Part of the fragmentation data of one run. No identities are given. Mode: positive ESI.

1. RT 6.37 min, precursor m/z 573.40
ProductMz  RA [%]
147.11  3
178.11  3
226.94  4
226.97  2
372.27  2
372.29  4
409.07  3
416.28  40
417.28  16
418.28  4
559.05  3
570.10  3
570.31  3
573.35  100

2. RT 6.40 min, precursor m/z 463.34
ProductMz  RA [%]
98.93  9
129.07  7
134.10  7
188.05  7
229.12  7
235.14  7
243.12  7
357.86  9
383.17  9
395.53  8
405.90  7
424.64  7
463.30  100
463.35  18

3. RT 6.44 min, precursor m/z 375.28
ProductMz  RA [%]
158.97  5
187.60  6
197.13  5
219.06  5
240.87  6
254.91  6
263.12  6
275.10  6
306.14  5
316.68  7
327.61  6
341.62  8
373.39  6
375.25  100

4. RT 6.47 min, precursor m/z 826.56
ProductMz  RA [%]
350.89  13
440.55  12
484.05  8
509.88  10
532.81  11
554.78  12
606.76  9
625.79  10
647.27  9
698.26  9
740.76  9
809.50  10
824.51  11
826.50  100

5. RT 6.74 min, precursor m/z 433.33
ProductMz  RA [%]
65.74  3
171.07  3
190.71  3
226.95  11
279.15  3
293.14  4
356.87  3
403.65  3
422.71  3
430.33  5
431.28  4
431.32  5
433.22  4
433.29  100

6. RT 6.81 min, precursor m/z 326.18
ProductMz  RA [%]
98.11  6
165.81  6
183.05  7
187.17  5
193.08  6
197.91  6
198.02  5
207.13  5
230.08  5
250.11  5
299.05  6
324.29  5
326.16  100
326.38  6

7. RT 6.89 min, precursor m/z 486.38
ProductMz  RA [%]
119.09  50
220.93  50
226.95  44
263.15  50
349.07  43
358.20  48
365.14  47
366.10  45
368.92  55
384.67  61
412.22  44
460.95  44
486.30  45
486.34  100

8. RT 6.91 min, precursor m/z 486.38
ProductMz  RA [%]
67.82  22
87.05  24
131.07  20
201.07  23
226.24  26
235.96  22
321.25  25
330.87  23
350.97  26
357.19  45
468.89  21
469.32  26
480.24  21
486.34  100

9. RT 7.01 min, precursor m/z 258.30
ProductMz  RA [%]
123.11  9
169.32  10
170.02  7
173.07  7
174.05  7
178.02  8
181.08  8
215.07  8
216.20  8
225.08  7
232.93  7
256.26  10
257.97  7
258.28  100

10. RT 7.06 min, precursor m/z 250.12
ProductMz  RA [%]
125.89  7
140.05  11
143.09  8
179.09  8
186.99  6
187.14  7
190.10  6
204.00  6
205.00  6
222.08  6
225.42  6
242.90  7
247.17  7
250.11  100

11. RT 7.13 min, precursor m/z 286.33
ProductMz  RA [%]
142.09  3
144.10  4
154.93  4
169.59  3
170.02  4
177.74  4
199.83  4
220.93  4
263.50  3
267.69  3
268.30  4
284.30  5
284.33  12
286.31  100

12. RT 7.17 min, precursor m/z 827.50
ProductMz  RA [%]
144.39  6
217.05  7
282.14  6
287.96  6
327.13  6
365.20  6
371.18  7
425.21  100
426.22  26
427.22  12
436.25  6
485.90  6
724.02  8
756.67  6

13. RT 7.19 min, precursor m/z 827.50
ProductMz  RA [%]
120.07  4
158.96  7
173.09  4
174.02  4
177.10  4
226.95  12
288.92  4
354.26  5
365.19  10
385.37  5
424.97  4
425.22  100
426.22  19
429.03  6

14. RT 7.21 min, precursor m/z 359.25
ProductMz  RA [%]
130.16  6
165.13  7
220.93  19
220.96  7
226.95  12
236.94  7
242.20  7
249.19  8
265.90  7
288.92  16
302.91  7
341.22  7
357.16  6
359.22  100

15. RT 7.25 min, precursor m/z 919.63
ProductMz  RA [%]
111.03  86
176.08  76
226.96  90
288.92  73
392.33  71
421.24  75
504.25  81
685.41  86
718.03  84
730.57  70
783.31  79
785.30  71
789.99  76
848.73  100

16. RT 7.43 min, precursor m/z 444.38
ProductMz  RA [%]
56.17  21
186.70  19
235.13  24
290.05  21
293.14  19
299.14  22
306.90  22
339.17  22
344.17  24
400.85  23
437.19  24
442.54  21
442.77  22
444.34  100

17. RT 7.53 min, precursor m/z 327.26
ProductMz  RA [%]
119.08  4
136.52  5
159.29  5
219.90  6
247.88  5
268.29  5
282.90  5
286.31  11
287.31  6
303.18  5
307.20  5
311.14  7
325.21  8
327.23  100

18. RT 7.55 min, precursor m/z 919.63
ProductMz  RA [%]
167.98  75
178.67  65
220.93  74
226.96  100
257.13  82
348.86  65
460.87  67
655.97  68
677.97  88
694.72  72
789.99  88
838.94  70
905.64  75
919.52  70

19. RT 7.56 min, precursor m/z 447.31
ProductMz  RA [%]
135.65  4
183.16  3
226.94  4
240.88  3
262.15  4
277.25  3
277.63  3
295.10  3
313.18  4
323.65  3
383.18  3
404.10  4
447.27  100
447.40  3

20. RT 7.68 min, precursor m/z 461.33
ProductMz  RA [%]
177.11  7
226.95  8
228.93  6
250.86  7
286.91  7
288.84  8
295.83  8
327.23  7
335.15  7
366.21  8
459.31  6
459.35  6
461.06  8
461.29  100

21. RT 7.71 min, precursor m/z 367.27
ProductMz  RA [%]
116.05  7
172.12  4
186.99  4
188.58  4
197.02  4
243.36  4
302.58  4
322.12  5
325.21  14
327.23  8
331.18  4
346.24  4
365.19  10
367.24  100

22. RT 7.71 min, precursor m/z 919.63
ProductMz  RA [%]
207.10  58
226.95  57
319.19  59
392.32  46
515.88  49
531.23  51
591.26  49
592.27  100
593.25  46
594.28  46
632.30  53
677.99  51
892.69  48
919.61  64

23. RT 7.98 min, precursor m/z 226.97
ProductMz  RA [%]
63.93  29
144.10  31
145.93  69
145.96  30
155.06  31
155.09  29
158.96  100
186.13  30
186.96  62
189.04  29
194.13  29
200.62  28
210.22  85
227.04  30

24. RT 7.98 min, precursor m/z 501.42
ProductMz  RA [%]
176.99  11
221.13  10
226.95  31
234.18  11
235.13  11
294.10  13
369.85  10
372.18  10
417.03  11
472.72  10
493.74  10
498.80  10
499.82  12
501.37  100

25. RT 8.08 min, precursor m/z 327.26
ProductMz  RA [%]
99.99  5
123.08  5
189.39  6
203.16  5
204.09  6
233.25  5
251.11  5
267.58  5
283.08  5
283.12  5
325.22  9
325.27  14
327.19  7
327.23  100

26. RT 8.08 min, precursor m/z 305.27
ProductMz  RA [%]
69.10  8
135.12  19
147.11  13
151.16  8
161.13  16
177.16  16
187.12  7
203.18  12
209.16  9
259.24  100
260.24  21
269.23  8
287.24  25
305.25  39

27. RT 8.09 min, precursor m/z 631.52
ProductMz  RA [%]
57.09  8
158.96  10
288.92  12
325.28  10
326.95  9
327.23  100
328.23  25
331.96  9
345.24  20
498.90  9
532.21  8
628.45  12
631.30  8
631.47  16

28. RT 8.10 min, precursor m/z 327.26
ProductMz  RA [%]
46.37  2
192.12  2
249.12  3
272.89  3
279.01  3
315.13  3
317.70  3
319.61  3
325.16  3
326.94  3
327.12  3
327.18  4
327.23  100
327.41  2

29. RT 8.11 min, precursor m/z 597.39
ProductMz  RA [%]
200.10  7
226.95  8
232.06  8
243.13  7
262.86  7
278.07  7
290.14  8
297.95  7
327.25  8
387.58  8
552.79  8
595.38  8
597.26  7
597.34  100

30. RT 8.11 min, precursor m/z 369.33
ProductMz  RA [%]
81.40  6
159.10  8
241.93  7
260.90  6
327.23  100
328.23  19
328.27  6
329.23  9
345.24  16
346.07  7
346.24  9
347.13  6
369.19  6
369.30  21

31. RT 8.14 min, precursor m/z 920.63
ProductMz  RA [%]
226.95  80
304.90  57
396.22  77
503.34  56
523.90  51
571.85  54
592.26  67
634.69  56
702.85  51
764.88  62
789.99  52
791.02  51
794.44  55
920.58  100

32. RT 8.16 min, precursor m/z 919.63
ProductMz  RA [%]
177.05  40
200.95  50
226.95  76
281.97  40
434.13  44
444.21  52
476.28  41
510.27  40
591.26  61
592.26  78
600.87  47
609.26  41
789.98  53
919.55  100

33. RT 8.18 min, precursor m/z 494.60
ProductMz  RA [%]
156.15  7
224.09  8
226.94  8
284.18  7
288.93  15
289.93  6
302.18  6
317.91  6
325.21  6
356.91  8
424.89  6
442.20  6
453.13  6
494.56  100

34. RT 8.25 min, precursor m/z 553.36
ProductMz  RA [%]
171.02  2
226.95  4
232.13  3
250.10  3
251.11  3
275.10  2
292.09  4
348.15  3
434.84  3
486.86  2
524.81  3
550.13  3
553.31  100
553.59  4

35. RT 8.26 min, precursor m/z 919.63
ProductMz  RA [%]
158.97  94
226.96  76
243.94  76
250.10  72
303.06  87
426.92  98
498.84  76
563.27  85
592.27  80
628.70  100
678.95  76
789.96  89
919.32  83
919.56  100

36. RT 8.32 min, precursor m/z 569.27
ProductMz  RA [%]
58.84  6
90.97  7
148.18  6
175.95  6
191.10  5
215.14  6
226.95  17
229.10  7
263.12  6
265.10  7
294.94  6
362.92  11
430.91  7
569.23  100

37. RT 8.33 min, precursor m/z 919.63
ProductMz  RA [%]
107.05  49
215.11  52
226.95  100
288.92  58
341.93  54
424.90  87
465.18  49
497.22  53
510.96  46
591.26  63
677.29  47
677.33  80
789.99  57
919.56  73

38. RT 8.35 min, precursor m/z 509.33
ProductMz  RA [%]
144.07  3
158.03  3
177.11  3
232.08  3
256.31  3
313.15  3
355.62  3
376.19  4
397.82  3
449.53  3
465.68  3
480.83  3
509.29  100
509.58  5

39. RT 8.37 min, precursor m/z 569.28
ProductMz  RA [%]
130.07  7
158.96  18
226.24  9
226.95  15
228.91  8
264.11  8
327.23  16
362.93  9
399.23  9
430.92  12
561.28  9
567.35  8
569.23  100
569.31  8

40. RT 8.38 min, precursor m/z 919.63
ProductMz  RA [%]
151.12  47
226.96  100
385.23  51
440.84  45
531.23  61
591.26  78
592.28  45
644.55  56
659.26  41
790.02  41
802.43  42
819.31  51
846.73  42
919.57  55

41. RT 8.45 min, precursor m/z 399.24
ProductMz  RA [%]
114.09  3
156.14  2
157.14  3
226.95  3
262.92  3
314.61  2
347.69  2
364.36  2
365.36  2
372.02  2
376.47  3
399.08  3
399.21  100
399.34  3

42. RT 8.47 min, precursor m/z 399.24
ProductMz  RA [%]
156.14  1
243.07  1
399.21  100

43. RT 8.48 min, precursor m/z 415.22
ProductMz  RA [%]
198.21  6
226.95  5
361.61  7
362.16  6
413.29  6
415.18  100
415.24  7

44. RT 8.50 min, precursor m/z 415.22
ProductMz  RA [%]
203.99  7
267.16  6
354.87  8
356.38  7
370.89  7
392.87  7
410.87  6
413.29  6
413.32  6
415.18  100
415.29  6

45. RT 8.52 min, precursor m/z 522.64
ProductMz  RA [%]
146.12  7
147.13  8
227.96  7
383.25  7
399.21  11
405.25  7
457.82  7
474.03  7
498.49  7
499.83  7
507.50  12
519.35  8
522.31  7
522.60  100

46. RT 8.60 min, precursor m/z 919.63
ProductMz  RA [%]
207.06  40
226.94  55
407.22  37
442.89  35
478.27  39
523.16  34
531.25  37
591.25  81
677.30  76
716.82  37
784.79  39
837.19  39
869.76  36
919.56  100

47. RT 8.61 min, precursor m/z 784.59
ProductMz  RA [%]
152.95  6
213.12  8
226.95  13
306.12  5
362.92  5
399.21  100
400.21  12
401.20  16
424.88  5
565.48  5
577.84  5
598.74  5
602.86  6
658.83  7

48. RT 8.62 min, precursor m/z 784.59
ProductMz  RA [%]
118.11  5
157.14  6
226.95  15
350.44  8
356.91  6
399.21  100
400.21  35
401.20  22
402.20  9
408.31  9
520.88  6
551.81  5
653.71  6
744.68  6

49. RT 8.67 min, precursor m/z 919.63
ProductMz  RA [%]
106.95  61
158.97  74
393.20  60
399.20  59
446.80  66
466.54  67
591.26  100
594.29  62
658.81  65
659.31  70
784.90  61
858.58  60
901.20  65
919.56  96

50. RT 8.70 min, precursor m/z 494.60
ProductMz  RA [%]
255.04  7
276.93  5
288.92  16
356.91  6
373.87  6
399.22  5
424.90  6
433.14  6
436.89  5
445.56  5
491.38  7
494.27  5
494.34  6
494.57  100

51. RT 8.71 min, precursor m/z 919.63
ProductMz  RA [%]
226.95  59
288.92  43
299.92  34
301.21  33
362.92  33
418.77  37
453.97  33
531.07  40
533.24  36
548.34  35
559.23  40
591.26  63
592.27  49
919.55  100

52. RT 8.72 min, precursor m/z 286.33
ProductMz  RA [%]
57.09  4
90.97  3
184.05  4
184.90  3
204.89  3
207.04  4
216.93  3
220.93  3
259.24  3
265.13  3
268.30  4
284.29  14
284.33  4
286.31  100

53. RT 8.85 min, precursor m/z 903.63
ProductMz  RA [%]
487.22  10
515.24  12
531.24  25
532.25  11
559.23  22
560.27  15
573.25  11
591.26  100
592.26  15
593.27  12
661.29  14
791.78  11
885.54  10
903.56  41

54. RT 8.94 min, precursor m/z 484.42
ProductMz  RA [%]
99.12  6
193.14  5
234.15  23
282.15  5
372.72  5
396.26  5
441.13  13
442.05  5
443.17  5
447.07  5
482.28  10
482.53  9
482.78  5
484.37  100

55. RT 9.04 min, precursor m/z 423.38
ProductMz  RA [%]
216.92  7
218.92  12
220.94  7
287.42  7
288.92  20
295.20  8
313.20  8
355.87  7
362.71  9
386.75  7
390.22  7
407.29  9
421.30  13
423.34  100

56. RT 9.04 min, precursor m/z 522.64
ProductMz  RA [%]
79.18  5
184.12  7
185.15  6
220.05  5
270.31  6
270.35  5
306.92  7
310.85  6
357.38  5
424.35  6
462.73  6
520.59  5
522.33  6
522.60  100

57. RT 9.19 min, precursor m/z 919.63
ProductMz  RA [%]
226.95  94
304.88  26
362.92  47
456.83  28
498.91  26
522.32  27
531.23  43
532.25  31
591.25  82
592.26  26
677.32  27
678.30  30
789.99  39
919.55  100

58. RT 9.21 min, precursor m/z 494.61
ProductMz  RA [%]
59.02  3
115.98  2
226.95  11
242.28  2
270.31  2
288.92  4
294.94  2
356.90  2
362.92  3
381.31  2
460.10  2
479.47  2
492.94  3
494.56  100

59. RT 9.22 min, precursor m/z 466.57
ProductMz  RA [%]
104.39  5
134.11  5
198.30  6
198.92  5
211.13  5
229.02  4
275.84  5
306.88  4
323.97  6
406.12  5
435.74  5
466.53  100
466.61  4

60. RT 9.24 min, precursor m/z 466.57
ProductMz  RA [%]
73.55  4
143.03  5
242.28  4
243.29  6
264.93  4
277.11  4
329.21  4
364.02  4
371.22  4
420.33  4
463.77  4
466.32  4
466.54  100
466.81  4

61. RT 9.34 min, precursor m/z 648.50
ProductMz  RA [%]
158.97  12
226.95  34
268.19  7
291.07  8
429.23  6
477.34  6
511.31  7
515.97  7
525.29  7
550.62  6
614.88  7
645.58  7
645.80  6
648.44  100

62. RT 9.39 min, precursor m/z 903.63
ProductMz  RA [%]
226.95  40
428.10  19
430.91  25
504.25  21
531.24  58
532.24  16
559.23  29
591.26  100
592.27  53
593.27  19
661.31  15
885.56  20
886.56  18
903.57  89

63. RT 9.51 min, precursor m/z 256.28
ProductMz  RA [%]
106.90  9
125.13  10
131.23  10
182.20  11
189.08  12
190.00  11
191.17  8
199.13  10
217.14  11
221.09  8
231.06  14
232.17  9
256.26  100
256.30  10

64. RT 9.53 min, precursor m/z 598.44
ProductMz  RA [%]
158.97  6
177.11  6
180.11  6
210.11  6
226.95  14
332.94  6
358.37  7
429.07  6
430.91  7
587.44  6
587.91  12
588.43  6
595.92  10
598.40  100

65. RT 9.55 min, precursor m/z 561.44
ProductMz  RA [%]
185.02  19
209.14  16
232.90  14
288.93  29
299.18  26
411.78  16
448.25  15
480.55  19
525.36  15
526.34  17
558.55  21
559.38  38
561.39  100
561.54  15

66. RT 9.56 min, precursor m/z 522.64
ProductMz  RA [%]
184.88  2
270.31  2
271.33  2
299.35  2
332.10  2
388.85  3
503.32  2
507.49  2
513.95  2
519.34  3
520.58  3
522.48  2
522.60  100
522.70  3

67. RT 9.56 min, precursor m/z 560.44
ProductMz  RA [%]
166.10  7
267.19  9
288.92  15
291.80  8
337.12  9
344.18  8
352.33  8
357.92  10
424.91  12
489.34  9
497.21  8
558.55  9
558.61  12
560.39  100

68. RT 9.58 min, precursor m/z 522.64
ProductMz  RA [%]
222.82  2
226.94  2
264.13  2
270.31  2
320.87  3
329.94  2
388.85  2
450.33  2
520.31  3
520.58  2
520.83  2
522.25  2
522.60  100
522.75  2

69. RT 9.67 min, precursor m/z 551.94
ProductMz  RA [%]
193.19  50
214.15  58
215.16  55
243.17  55
272.68  46
315.19  45
356.92  55
365.09  46
501.57  50
543.87  49
545.23  47
548.87  47
549.52  49
551.90  100

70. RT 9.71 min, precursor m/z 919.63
ProductMz  RA [%]
226.95  35
287.43  15
294.95  18
430.90  15
478.30  16
514.81  17
532.27  16
591.27  47
593.26  24
659.28  20
677.29  16
878.91  15
919.56  100
919.67  17

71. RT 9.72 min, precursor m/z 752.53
ProductMz  RA [%]
128.95  9
158.97  15
219.14  9
272.91  9
296.02  9
359.20  10
422.29  9
430.91  15
537.34  15
538.34  9
563.35  20
712.36  13
744.78  9
752.47  100

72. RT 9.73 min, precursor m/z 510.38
ProductMz  RA [%]
226.95  7
243.16  6
306.89  9
329.25  7
373.71  6
442.87  6
463.26  6
491.04  6
499.35  7
507.45  6
508.36  8
508.58  83
510.34  100
510.58  12

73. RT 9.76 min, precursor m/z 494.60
ProductMz  RA [%]
223.14  1
226.95  6
270.32  2
289.92  1
353.74  1
359.90  2
362.93  2
430.91  1
446.85  2
460.27  1
492.55  2
494.34  1
494.50  2
494.56  100

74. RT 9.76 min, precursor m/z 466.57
ProductMz  RA [%]
149.58  5
186.41  5
242.28  9
243.28  5
329.24  6
374.07  5
377.37  6
397.24  5
398.24  9
412.51  5
462.31  5
466.32  5
466.53  100
466.81  5

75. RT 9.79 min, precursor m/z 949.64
ProductMz  RA [%]
226.95  6
479.24  7
503.24  14
504.25  15
505.26  5
534.26  28
535.27  11
592.27  6
593.28  20
594.27  10
621.28  5
652.29  6
681.29  9
949.57  100

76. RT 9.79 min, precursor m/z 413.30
ProductMz  RA [%]
47.19  5
115.97  5
166.58  5
175.58  7
262.93  6
288.24  6
320.02  5
371.16  5
410.47  25
411.31  6
411.35  6
411.48  8
413.27  100
413.32  6

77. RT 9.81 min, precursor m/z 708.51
ProductMz  RA [%]
116.42  1
216.14  2
226.95  2
413.26  13
414.27  3
421.42  1
493.31  12
494.32  4
495.31  2
519.33  6
520.33  3
705.49  2
708.28  2
708.45  100

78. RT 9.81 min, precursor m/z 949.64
ProductMz  RA [%]
362.92  17
448.23  17
503.25  22
504.25  30
505.25  25
506.25  15
534.26  52
535.27  35
536.26  15
593.28  34
594.28  17
639.28  15
873.55  26
949.57  100

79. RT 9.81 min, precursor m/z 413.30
ProductMz  RA [%]
134.10  5
185.54  6
253.14  6
253.17  7
288.93  5
295.22  6
301.16  8
324.23  6
410.47  15
411.31  11
411.47  17
413.09  5
413.27  100
413.39  8

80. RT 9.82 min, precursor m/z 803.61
ProductMz  RA [%]
103.63  6
127.93  6
220.74  6
226.95  14
306.24  6
317.17  6
411.47  6
413.27  100
414.27  34
421.16  6
430.90  6
431.31  7
438.86  6
803.58  6

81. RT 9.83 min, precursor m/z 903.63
ProductMz  RA [%]
226.95  16
531.23  26
532.24  12
559.23  17
560.23  19
566.89  8
591.26  82
592.26  20
593.27  9
823.51  8
851.50  11
885.55  8
901.55  68
903.56  100

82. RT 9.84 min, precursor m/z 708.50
ProductMz  RA [%]
90.98  5
217.15  5
226.95  11
306.90  7
413.26  14
414.27  9
434.40  5
493.31  26
498.90  5
519.33  16
520.33  8
604.35  5
708.45  100
708.57  5

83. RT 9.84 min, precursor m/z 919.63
ProductMz  RA [%]
226.95  47
254.20  24
264.93  26
306.89  26
503.25  35
505.24  26
531.24  31
591.26  83
592.26  33
677.29  28
789.98  27
850.84  25
917.56  26
919.57  100

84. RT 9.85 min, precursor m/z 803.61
ProductMz  RA [%]
158.96  19
162.40  10
226.95  22
243.94  9
252.88  10
294.95  10
413.27  100
414.27  27
430.91  10
466.52  9
499.89  11
567.10  10
801.61  12
803.59  9

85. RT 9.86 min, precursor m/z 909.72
ProductMz  RA [%]
158.96  17
226.95  70
312.90  9
366.92  10
517.23  10
522.60  19
523.60  13
533.25  10
592.26  11
634.80  9
634.88  10
905.57  9
906.84  10
909.65  100

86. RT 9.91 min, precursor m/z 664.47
ProductMz  RA [%]
156.08  3
216.14  4
217.14  2
226.95  2
252.88  3
286.85  2
430.91  4
434.89  2
449.29  15
450.30  9
475.31  9
525.63  2
661.52  2
664.42  100

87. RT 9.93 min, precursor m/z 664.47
ProductMz  RA [%]
158.97  6
217.15  6
218.14  6
226.95  15
277.17  10
288.94  6
357.12  6
362.93  13
449.29  17
450.29  8
475.31  10
476.30  7
661.45  8
664.42  100

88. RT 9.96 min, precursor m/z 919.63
ProductMz  RA [%]
226.95  33
358.17  13
413.26  30
494.56  18
504.25  19
531.24  22
532.24  18
591.26  46
592.26  43
594.73  14
660.79  17
677.30  33
804.14  15
919.56  100

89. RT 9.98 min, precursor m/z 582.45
ProductMz  RA [%]
158.96  10
315.16  15
330.24  12
349.62  11
362.94  9
475.83  12
510.59  11
510.85  11
548.36  10
579.26  11
579.35  9
579.49  9
580.42  10
582.40  100

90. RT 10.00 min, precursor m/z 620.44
ProductMz  RA [%]
100.07  3
270.85  3
311.29  2
329.24  2
405.26  16
406.26  7
407.27  3
417.57  2
431.28  9
432.28  5
560.39  2
617.42  8
618.40  3
620.39  100

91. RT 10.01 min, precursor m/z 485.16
ProductMz  RA [%]
116.05  24
116.09  6
117.05  5
118.04  5
131.50  5
171.11  5
172.11  100
173.12  11
216.92  5
219.10  5
439.13  14
440.14  13
441.13  10
442.14  6

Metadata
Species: Cyanobacteria
Acquired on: maXis
Preparation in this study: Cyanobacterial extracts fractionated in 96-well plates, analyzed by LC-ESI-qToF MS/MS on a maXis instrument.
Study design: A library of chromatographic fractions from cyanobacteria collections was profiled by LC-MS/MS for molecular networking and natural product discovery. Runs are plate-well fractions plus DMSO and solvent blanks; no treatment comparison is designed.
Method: LC-ESI-qToF MS/MS, maXis
Title: Cyanobacteria
